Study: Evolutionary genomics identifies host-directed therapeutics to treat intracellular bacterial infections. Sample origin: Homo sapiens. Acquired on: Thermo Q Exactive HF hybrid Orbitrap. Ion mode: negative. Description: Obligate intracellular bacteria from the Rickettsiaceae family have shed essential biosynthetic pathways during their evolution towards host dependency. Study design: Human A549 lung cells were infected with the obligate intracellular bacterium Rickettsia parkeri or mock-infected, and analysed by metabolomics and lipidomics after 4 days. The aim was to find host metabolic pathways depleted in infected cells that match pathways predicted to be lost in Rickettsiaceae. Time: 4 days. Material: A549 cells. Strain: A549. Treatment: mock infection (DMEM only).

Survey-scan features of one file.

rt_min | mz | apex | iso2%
9.59 | 1559.9993 | 1.7e5 | -
9.60 | 1415.9972 | 1.4e6 | 47
9.60 | 987.7848 | 1.9e5 | -
9.61 | 1504.0183 | 4.3e5 | -
9.62 | 895.6578 | 1.8e5 | -
9.63 | 1502.0095 | 8.1e5 | -
9.63 | 1437.9791 | 2.9e5 | -
9.63 | 598.5174 | 1.9e5 | -
9.63 | 748.6476 | 1.9e5 | -
9.64 | 675.3908 | 3.7e5 | -
9.64 | 781.5708 | 3.2e5 | -
9.65 | 708.5289 | 1.7e5 | -
9.65 | 1463.9942 | 1.2e6 | 47
9.65 | 823.6179 | 7.7e5 | 15
9.65 | 777.6628 | 7.5e5 | -
9.65 | 768.6377 | 3.1e5 | -
9.65 | 720.5036 | 2.8e5 | -
9.65 | 795.5966 | 2.7e5 | -
9.65 | 561.3040 | 2.1e5 | -
9.66 | 774.6634 | 4.3e5 | 18
9.66 | 894.6535 | 2.5e5 | -
9.66 | 395.2658 | 2.2e5 | -
9.66 | 626.5486 | 1.9e5 | -
9.67 | 780.5679 | 4.8e5 | -
9.67 | 1506.0421 | 2.0e5 | -
9.67 | 1545.9965 | 1.8e5 | 50
9.68 | 794.6532 | 4.0e5 | 16
9.68 | 822.6151 | 1.1e6 | -
9.68 | 791.6789 | 8.6e5 | 18
9.68 | 633.3440 | 2.4e5 | -
9.68 | 767.6342 | 2.2e5 | -
9.69 | 508.3500 | 5.7e5 | 9
9.69 | 301.7928 | 3.7e5 | -
9.69 | 472.2403 | 2.6e5 | -
9.69 | 559.3481 | 2.0e5 | -
9.70 | 1469.0329 | 5.4e5 | -
9.71 | 445.2605 | 1.8e5 | -
9.72 | 586.3278 | 2.2e5 | -
9.73 | 1468.0306 | 5.8e5 | -
9.73 | 765.6628 | 4.4e5 | -
9.74 | 751.6471 | 4.2e5 | -
9.74 | 1388.0013 | 2.7e5 | -
9.75 | 701.4944 | 2.7e5 | -
9.75 | 1507.9757 | 2.4e5 | 73
9.75 | 1510.9577 | 2.2e5 | 47
9.75 | 1489.9976 | 2.2e5 | -
9.75 | 1377.9796 | 1.8e5 | -
9.76 | 862.6858 | 1.2e6 | 21
9.76 | 766.6661 | 2.3e5 | -
9.77 | 722.7046 | 6.7e5 | 15
9.77 | 708.6890 | 4.4e5 | 21
9.77 | 1533.9926 | 2.2e5 | -
9.79 | 714.5036 | 3.4e5 | -
9.79 | 878.5045 | 2.4e5 | -
9.79 | 705.5670 | 2.0e5 | -
9.79 | 705.6890 | 1.8e5 | -
9.79 | 1451.9942 | 1.7e6 | -
9.79 | 864.4882 | 2.8e5 | -
9.80 | 881.4783 | 4.3e5 | 15
9.81 | 728.5148 | 3.6e5 | -
9.81 | 301.7967 | 2.7e5 | -
9.81 | 715.0051 | 2.6e5 | -
9.81 | 1543.0105 | 1.7e5 | -
9.82 | 301.7882 | 5.6e5 | -
9.82 | 364.2581 | 1.9e5 | -
9.83 | 1560.0112 | 5.0e5 | -
9.83 | 1494.9786 | 2.3e5 | -
9.84 | 727.5116 | 9.9e5 | -
9.84 | 364.0072 | 2.2e5 | -
9.85 | 1541.0044 | 3.9e5 | -
9.85 | 1563.9910 | 2.4e5 | -
9.86 | 1493.9751 | 2.6e5 | -
9.87 | 1546.9991 | 1.7e5 | -
9.88 | 832.4987 | 3.4e5 | -
9.88 | 1482.0415 | 1.1e6 | 45
9.88 | 1562.9899 | 2.9e5 | -
9.90 | 301.7961 | 2.5e5 | -
9.90 | 1504.0252 | 2.6e5 | -
9.93 | 1444.0278 | 3.9e5 | 50
9.93 | 1418.0125 | 2.6e5 | -
9.96 | 535.5466 | 4.3e5 | -
9.98 | 1470.0441 | 5.2e5 | 40
10.06 | 759.6183 | 1.8e5 | -
10.09 | 805.6253 | 3.9e5 | -
10.10 | 1432.0285 | 7.2e5 | 46
10.12 | 1454.0101 | 2.3e5 | -
10.12 | 1480.0246 | 2.1e5 | -
10.13 | 1458.0430 | 7.3e5 | 46
10.13 | 820.6438 | 5.7e5 | -
10.14 | 1485.0627 | 3.6e5 | -
10.16 | 1484.0584 | 3.9e5 | -
10.17 | 964.7269 | 2.2e5 | -
10.20 | 767.6788 | 1.9e5 | -
10.20 | 793.6946 | 4.9e5 | -
10.21 | 779.6789 | 4.2e5 | 15
10.25 | 776.6793 | 1.7e5 | -
10.29 | 968.6710 | 1.8e5 | -
10.44 | 916.7260 | 2.0e5 | -
10.44 | 1135.9383 | 1.7e5 | -
10.47 | 1109.9230 | 2.9e5 | 26
10.47 | 1095.9073 | 1.8e5 | -
10.51 | 563.5778 | 2.5e5 | -
10.52 | 939.7237 | 2.7e5 | -
10.53 | 966.7426 | 5.9e5 | -
10.53 | 965.7393 | 3.0e5 | -
10.53 | 992.7583 | 4.2e5 | -
10.55 | 410.1620 | 2.5e5 | -
10.57 | 835.6183 | 1.8e5 | -
10.63 | 243.9530 | 2.3e5 | -
10.66 | 396.1462 | 2.7e5 | -
10.67 | 919.7122 | 2.9e5 | -
10.68 | 849.6337 | 3.4e5 | -
10.69 | 968.7582 | 3.9e5 | -
10.69 | 942.7417 | 3.1e5 | -
10.71 | 941.7385 | 2.2e5 | -
10.71 | 850.6362 | 2.6e5 | -
10.73 | 366.2709 | 2.1e5 | -
10.74 | 673.4821 | 2.7e5 | -
10.74 | 349.2360 | 2.3e5 | -
10.75 | 399.1903 | 3.0e5 | -
10.75 | 523.0014 | 2.1e5 | -
10.76 | 262.9762 | 2.0e5 | -
10.76 | 335.2208 | 1.9e5 | -
10.77 | 421.2995 | 2.7e5 | -
10.77 | 407.2835 | 2.1e5 | -
10.77 | 993.7693 | 1.8e5 | -
10.78 | 892.7283 | 3.0e5 | -
10.78 | 262.0210 | 2.5e5 | -
10.78 | 301.7922 | 2.0e5 | -
10.79 | 994.7737 | 3.7e5 | -
10.79 | 891.7249 | 3.3e5 | -
10.79 | 967.7541 | 2.4e5 | -
10.79 | 1020.7883 | 2.0e5 | -
10.79 | 268.1168 | 2.1e5 | -
10.79 | 901.7526 | 1.7e5 | -
10.80 | 337.2363 | 8.9e5 | -
10.80 | 919.7486 | 2.5e5 | -
10.81 | 1138.9573 | 1.8e5 | -
10.82 | 918.7433 | 5.2e5 | -
10.83 | 1123.9384 | 2.0e5 | -
10.84 | 917.7408 | 2.5e5 | -
10.84 | 445.2217 | 1.9e5 | -
10.84 | 1137.9543 | 2.0e5 | -
10.84 | 1111.9381 | 2.0e5 | -
10.85 | 831.6581 | 2.8e5 | -
10.86 | 1097.9227 | 1.7e5 | -
10.87 | 944.7579 | 4.2e5 | -
10.87 | 1021.7919 | 1.7e5 | -
10.89 | 223.9844 | 3.5e5 | -
10.90 | 878.6677 | 3.8e5 | -
10.99 | 879.6674 | 2.0e5 | -
10.99 | 971.7765 | 2.7e5 | -
11.02 | 970.7737 | 4.3e5 | -
11.02 | 410.1620 | 2.4e5 | -
11.03 | 1108.8707 | 1.7e5 | -
11.04 | 877.6653 | 5.2e5 | -
11.04 | 243.9530 | 2.4e5 | -
11.05 | 396.1462 | 2.9e5 | -
11.05 | 997.7918 | 2.3e5 | -
11.06 | 953.7668 | 1.9e5 | -
11.08 | 996.7889 | 3.7e5 | -
11.09 | 472.2405 | 3.7e5 | -
11.09 | 952.7632 | 2.1e5 | -
11.09 | 891.6806 | 1.2e6 | 38
11.10 | 1022.8051 | 3.0e5 | 33
11.12 | 378.1536 | 1.7e6 | -
11.12 | 301.7913 | 2.2e5 | -
11.12 | 395.1799 | 1.7e5 | -
11.14 | 374.2735 | 2.2e5 | -
11.15 | 305.0232 | 4.1e5 | -
11.15 | 230.0487 | 1.9e5 | -
11.15 | 478.2270 | 1.7e5 | -
11.15 | 294.1791 | 1.3e6 | -
11.15 | 373.0107 | 1.1e6 | -
11.15 | 331.2674 | 7.1e5 | -
11.15 | 298.1301 | 6.5e5 | -
11.15 | 387.0266 | 3.7e5 | -
11.15 | 625.4515 | 1.8e5 | -
11.16 | 291.0076 | 1.0e6 | -
11.16 | 531.4697 | 4.8e5 | -
11.16 | 226.0903 | 4.0e5 | -
11.16 | 262.0210 | 3.2e5 | -
11.16 | 893.7394 | 3.1e5 | 68
11.16 | 903.7690 | 2.9e5 | -
11.16 | 523.0014 | 2.4e5 | -
11.16 | 374.9689 | 1.7e5 | -
11.17 | 365.2674 | 9.1e5 | -
11.17 | 407.2835 | 2.6e5 | -
11.17 | 268.1168 | 2.4e5 | -
11.17 | 234.9756 | 2.4e5 | -
11.17 | 358.9951 | 1.3e6 | -
11.17 | 310.2025 | 1.1e6 | -
11.17 | 358.1514 | 9.5e5 | -
11.17 | 920.7592 | 5.7e5 | -
11.17 | 351.2518 | 5.2e5 | -
11.17 | 323.2205 | 4.9e5 | -
11.17 | 242.1761 | 4.5e5 | -
11.17 | 929.7845 | 3.9e5 | 31
11.17 | 256.0831 | 2.6e5 | -
11.17 | 409.2450 | 2.5e5 | -
